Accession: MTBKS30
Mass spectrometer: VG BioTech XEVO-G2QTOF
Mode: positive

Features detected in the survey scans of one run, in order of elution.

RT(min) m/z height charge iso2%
0.05 117.934 2.0e2 - -
0.08 118.941 3.1e2 - -
0.08 184.986 2.0e2 - -
0.09 117.932 2.0e2 - -
0.10 128.952 3.5e2 - -
0.10 182.964 1.4e2 - -
0.12 143.961 2.1e2 - -
0.13 171.993 1.6e2 - -
0.14 182.961 2.1e2 - -
0.15 184.982 2.4e2 - -
0.15 142.960 2.1e2 - -
0.16 161.972 1.4e2 - -
0.16 139.961 2.3e2 - -
0.17 96.960 2.2e2 - -
0.17 156.962 1.5e2 - -
0.20 184.985 1.3e2 - -
0.20 161.968 1.4e2 - -
0.21 149.928 2.0e2 - -
0.22 102.013 1.8e2 - -
0.22 147.928 1.3e2 - -
0.23 169.974 1.5e2 - -
0.23 112.955 1.5e2 - -
0.23 117.937 1.3e2 - -
0.23 171.992 1.7e2 - -
0.24 142.963 1.4e2 - -
0.26 145.955 2.6e2 1 -
0.26 153.127 1.3e2 - -
0.28 149.931 1.7e2 - -
0.28 142.960 2.0e2 - -
0.28 107.949 1.8e2 - -
0.28 154.964 1.3e2 - -
0.29 96.960 2.4e2 - -
0.29 169.983 1.3e2 - -
0.30 184.985 2.1e2 - -
0.31 171.992 2.0e2 - -
0.32 96.963 1.7e2 - -
0.32 159.965 3.8e2 - -
0.36 118.944 2.7e2 - -
0.36 186.982 1.3e2 - -
0.38 159.960 1.8e2 - -
0.38 163.942 3.1e2 - -
0.38 143.963 1.8e2 - -
0.42 159.967 3.5e2 - -
0.42 171.991 1.6e2 - -
0.43 187.956 1.3e2 - -
0.43 145.952 1.9e2 - -
0.44 184.984 3.4e2 - -
0.44 156.965 2.1e2 - -
0.44 182.984 4.5e2 - -
0.45 118.942 2.8e2 - -
0.45 163.944 2.2e2 - -
0.45 169.980 1.6e2 - -
0.45 159.973 2.1e2 - -
0.45 130.005 1.9e2 - -
0.47 107.948 2.4e2 - -
0.47 97.969 1.9e2 - -
0.47 117.932 1.6e2 - -
0.47 145.957 1.3e2 - -
0.50 96.961 1.7e2 - -
0.50 145.932 1.6e2 - -
0.50 241.881 1.4e2 - -
0.52 186.956 7.5e2 - -
0.52 139.963 2.7e2 - -
0.52 171.994 1.6e2 - -
0.53 106.990 1.4e2 - -
0.54 135.948 3.4e2 - -
0.54 159.963 3.0e2 - -
0.54 161.971 1.5e2 - -
0.55 186.980 1.5e2 - -
0.55 107.947 2.1e2 - -
0.56 153.128 1.3e2 - -
0.57 171.992 1.6e2 - -
0.57 149.930 1.3e2 - -
0.57 107.950 1.4e2 - -
0.58 130.007 2.4e2 - -
0.58 113.961 3.0e2 - -
0.59 156.965 2.2e2 - -
0.59 213.923 1.4e2 - -
0.60 184.986 2.1e2 - -
0.60 147.934 1.7e2 - -
0.61 161.964 1.8e2 - -
0.61 145.955 1.3e2 - -
0.61 117.934 2.4e2 - -
0.61 163.935 1.4e2 - -
0.62 143.958 2.7e2 - -
0.62 139.965 1.7e2 - -
0.62 135.945 5.7e2 - -
0.62 171.992 1.8e2 - -
0.62 106.992 1.4e2 - -
0.62 145.951 1.4e2 - -
0.66 159.972 2.4e2 - -
0.66 184.983 2.2e2 - -
0.66 142.958 1.8e2 - -
0.66 182.984 4.0e2 - -
0.66 147.929 1.5e2 - -
0.68 143.961 1.8e2 - -
0.68 145.931 1.6e2 - -
0.69 107.949 1.5e2 - -
0.73 496.910 8.0e2 - -
0.73 243.001 6.0e2 - -
